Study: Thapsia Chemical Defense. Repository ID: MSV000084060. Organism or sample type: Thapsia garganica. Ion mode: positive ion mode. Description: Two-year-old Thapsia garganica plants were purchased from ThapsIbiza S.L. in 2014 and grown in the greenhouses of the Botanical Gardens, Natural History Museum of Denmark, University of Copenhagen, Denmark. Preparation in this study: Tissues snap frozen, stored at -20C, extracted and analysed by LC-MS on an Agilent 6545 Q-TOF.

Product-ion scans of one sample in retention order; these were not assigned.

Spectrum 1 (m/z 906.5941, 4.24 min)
551.285	140
491.265	999
447.201	138
347.149	206
319.155	186
277.107	280
259.097	260
231.101	181
217.086	123
143.086	149

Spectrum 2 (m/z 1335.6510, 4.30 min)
1335.651	999
686.321	33
685.320	991
673.320	491

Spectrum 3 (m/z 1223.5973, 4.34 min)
1223.596	216
673.318	131
574.271	31
573.267	999

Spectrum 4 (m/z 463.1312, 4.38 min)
355.071	260
341.018	51
297.083	49
282.053	34
281.052	999
267.000	129
223.064	746
207.032	265
149.045	149
73.047	126

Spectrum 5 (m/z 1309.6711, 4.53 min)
1309.672	605
687.334	169
646.328	38
645.326	999

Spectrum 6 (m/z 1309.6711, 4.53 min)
687.337	266
645.324	999
627.312	34
585.303	450
545.273	61
485.253	233
441.187	63
397.195	32
341.135	182
301.141	34

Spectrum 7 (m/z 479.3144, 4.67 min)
307.281	464
262.185	133
207.030	999
176.994	246
173.060	251
106.072	213
83.083	208
81.069	188
73.046	151
58.071	180

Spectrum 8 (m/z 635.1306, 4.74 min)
635.128	999
593.273	86
575.266	333
533.251	71
532.244	60
486.242	58
282.119	56
199.149	55
75.045	57
73.046	57

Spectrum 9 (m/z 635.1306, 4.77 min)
635.129	999
617.116	56
593.277	29
575.263	224
575.229	43
533.258	65
357.065	42
270.991	30
185.132	39
175.147	29

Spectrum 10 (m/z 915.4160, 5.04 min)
915.414	740
871.422	89
527.261	457
483.271	157
465.261	328
429.152	999
385.162	222
367.150	32

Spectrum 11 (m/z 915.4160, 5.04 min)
527.261	138
484.273	44
483.272	660
465.261	289
429.152	280
386.166	63
385.162	999
367.151	75
339.156	31

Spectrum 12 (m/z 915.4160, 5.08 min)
915.412	844
882.558	40
871.420	85
527.260	416
483.271	170
465.261	341
430.155	32
429.152	999
385.162	167

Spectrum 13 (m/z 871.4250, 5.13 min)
871.422	591
827.432	51
528.264	30
527.260	410
483.270	155
465.260	299
386.167	30
385.162	999
341.172	113

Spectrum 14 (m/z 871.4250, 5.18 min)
871.422	584
827.441	43
527.262	541
483.271	175
465.261	360
386.163	89
385.162	999
341.171	108
315.192	34

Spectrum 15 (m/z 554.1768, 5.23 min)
371.102	333
356.072	55
355.070	999
341.017	35
297.083	58
281.052	175
266.999	121
223.064	378
207.032	38
73.046	80

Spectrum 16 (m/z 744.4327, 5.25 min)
744.431	362
402.191	999
374.196	649
370.165	60
343.154	50
325.238	98
315.159	110
314.175	32
302.175	83

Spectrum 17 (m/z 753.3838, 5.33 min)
753.384	259
709.387	60
430.156	59
429.153	999
386.167	41
385.161	62
367.151	345
365.230	130
325.237	88

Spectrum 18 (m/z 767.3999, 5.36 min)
767.402	312
444.173	44
443.271	32
443.170	999
442.185	117
381.167	281
365.231	94
325.237	33
321.145	39

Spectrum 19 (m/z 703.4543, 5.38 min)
312.158	201
299.164	189
284.165	339
270.150	135
267.138	357
241.158	230
239.143	999
231.101	215
225.128	418
197.132	216

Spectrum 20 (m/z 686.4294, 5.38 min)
325.236	119
299.166	182
284.164	385
267.138	310
241.159	278
239.142	999
231.101	395
225.126	283
211.148	243
197.132	195

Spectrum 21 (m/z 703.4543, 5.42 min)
344.185	134
325.237	133
299.164	195
284.164	256
267.137	304
241.158	230
239.142	999
231.100	151
225.127	340
197.132	147

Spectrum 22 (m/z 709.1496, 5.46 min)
709.148	999
385.180	13
384.178	76

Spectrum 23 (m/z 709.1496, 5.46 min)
709.148	999
385.181	41
384.177	139
134.980	7

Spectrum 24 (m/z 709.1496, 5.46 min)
709.147	360
385.181	808
384.178	999

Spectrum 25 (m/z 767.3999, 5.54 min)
767.397	36
723.407	243
663.385	73
443.168	41
400.180	59
399.178	999
339.157	106
325.237	78
295.168	47

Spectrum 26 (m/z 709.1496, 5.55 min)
709.148	999
384.176	35

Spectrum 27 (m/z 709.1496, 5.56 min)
709.147	583
385.181	725
384.178	999
325.236	35

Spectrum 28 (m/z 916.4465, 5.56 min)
916.443	654
817.394	45
816.393	375
626.329	222
384.178	999
291.123	111
284.163	56
239.141	44
165.091	34
83.049	328

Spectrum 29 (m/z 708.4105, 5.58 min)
708.408	336
664.393	65
385.167	114
384.178	999
340.187	32
325.233	32
269.210	42
268.996	32

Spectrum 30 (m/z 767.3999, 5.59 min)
767.398	308
724.411	81
723.408	999
399.178	159

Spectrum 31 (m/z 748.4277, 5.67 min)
748.424	378
731.402	89
357.133	41
329.139	32
326.241	108
325.327	31
325.238	999
315.160	37

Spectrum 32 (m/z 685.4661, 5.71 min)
685.467	999
667.457	242
597.379	396
568.374	48
556.376	91
432.251	35
403.242	35
333.168	41
269.115	35
175.146	54

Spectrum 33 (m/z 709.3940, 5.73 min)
709.395	221
386.166	80
385.163	999
365.231	117
342.139	31
341.171	39
341.135	35
325.235	92
323.161	66

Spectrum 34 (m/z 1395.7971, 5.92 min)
1395.797	107
710.395	53
709.394	999
665.403	124

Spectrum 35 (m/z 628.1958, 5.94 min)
445.121	113
429.090	199
371.103	620
355.072	999
341.020	144
297.084	135
281.052	132
267.000	83
223.064	375
73.046	70

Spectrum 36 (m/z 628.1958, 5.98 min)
355.071	273
341.018	226
281.052	476
268.000	35
267.000	608
223.064	234
207.033	335
149.044	69
147.065	85
73.047	999

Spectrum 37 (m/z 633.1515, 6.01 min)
633.150	999
285.044	33
284.054	31
270.994	40
269.993	32
216.183	31
203.177	28
99.078	25
74.048	38
60.043	69

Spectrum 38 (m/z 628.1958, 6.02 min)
445.119	120
429.089	194
371.102	630
356.070	60
355.071	999
341.017	115
297.082	103
281.051	140
223.064	309
73.046	66

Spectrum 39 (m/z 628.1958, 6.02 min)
355.070	301
341.019	169
281.052	639
267.000	784
265.020	71
223.064	232
207.032	296
149.044	73
147.066	114
73.046	999

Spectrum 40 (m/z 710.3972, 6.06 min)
573.263	283
514.249	123
386.165	301
385.162	381
348.222	147
325.237	202
249.033	812
248.028	999
204.038	264
135.117	149

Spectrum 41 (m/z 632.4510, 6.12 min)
632.451	501
325.237	172
309.224	36
308.220	999
269.211	53
205.195	44
109.102	54
69.069	40

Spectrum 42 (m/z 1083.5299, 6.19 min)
1083.529	999
1040.329	20
1039.667	21
1039.543	87
739.366	49
731.137	31
695.379	107
677.365	94
633.384	20
429.151	100

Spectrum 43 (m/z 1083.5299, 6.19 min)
1083.522	204
739.364	440
696.377	232
695.381	999
677.363	848
651.385	410
633.378	177
429.153	565
385.163	768
341.175	165

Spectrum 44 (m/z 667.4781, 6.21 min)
667.478	999
611.450	54
593.445	27
548.785	39
389.136	166
357.105	26
325.237	130
213.112	48
186.222	46
60.043	30

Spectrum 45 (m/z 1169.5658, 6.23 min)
1169.567	999
750.289	22
749.387	319
425.743	12

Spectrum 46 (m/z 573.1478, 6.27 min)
573.146	999
291.175	20
283.129	11
238.078	288
210.041	174
209.082	18
209.028	267
79.054	30

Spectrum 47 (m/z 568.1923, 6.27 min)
503.109	142
415.038	164
371.102	322
355.071	999
341.019	151
281.051	691
237.080	658
223.063	411
147.065	232
73.046	129

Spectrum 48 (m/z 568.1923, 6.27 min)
355.071	127
326.967	222
281.051	919
267.000	609
237.080	620
223.064	221
207.068	191
207.032	499
147.066	375
73.047	999

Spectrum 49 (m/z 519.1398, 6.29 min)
355.070	114
326.966	286
281.052	999
266.998	110
265.020	244
248.990	121
207.033	225
147.064	497
92.063	110
73.046	567

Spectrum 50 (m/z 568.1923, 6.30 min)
429.088	123
415.037	153
371.100	677
355.071	935
282.049	115
281.051	999
266.999	185
237.079	422
223.064	142
147.064	173

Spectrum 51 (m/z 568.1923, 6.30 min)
355.066	210
281.051	999
266.998	556
237.080	713
223.063	237
221.083	142
207.031	305
147.066	229
73.047	702
45.016	141

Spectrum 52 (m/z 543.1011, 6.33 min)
543.093	174
541.599	155
330.959	457
301.273	30
301.155	999
283.166	752
132.069	95
132.045	634

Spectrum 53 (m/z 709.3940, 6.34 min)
709.394	999
705.095	40
691.495	40
424.183	61
385.161	53
353.133	63
325.693	32
186.224	39
70.066	157
60.042	56

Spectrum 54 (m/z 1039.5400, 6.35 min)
1039.537	97
951.548	79
695.377	290
652.393	120
651.389	999
634.385	110
633.378	439
594.420	80
385.162	574
341.172	497

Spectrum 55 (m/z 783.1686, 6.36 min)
783.166	999
778.852	15
769.869	29
715.493	26
683.175	14
682.466	25
405.377	24
403.210	38
101.070	16
98.897	18

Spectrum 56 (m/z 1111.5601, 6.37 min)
1111.559	782
1067.565	86
750.390	101
749.388	999

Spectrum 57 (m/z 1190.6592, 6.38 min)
1190.663	500
727.403	223
667.387	152
556.437	104
343.157	114
325.237	999
315.155	225
285.148	86
102.091	248
60.044	102

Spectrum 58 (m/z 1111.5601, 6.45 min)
1111.558	999
1105.423	21
749.389	97
692.746	20
691.381	378
578.622	31
547.677	20
445.126	47
237.040	58
189.197	39

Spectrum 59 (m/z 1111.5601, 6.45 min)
1111.559	936
750.401	31
749.389	246
709.389	81
691.664	30
691.380	999
690.819	35
443.167	108
399.172	34
102.929	41

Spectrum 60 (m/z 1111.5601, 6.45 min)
749.384	344
709.389	60
700.477	52
692.389	124
691.380	999
425.156	81
399.180	67
367.153	62
325.240	49
323.156	95
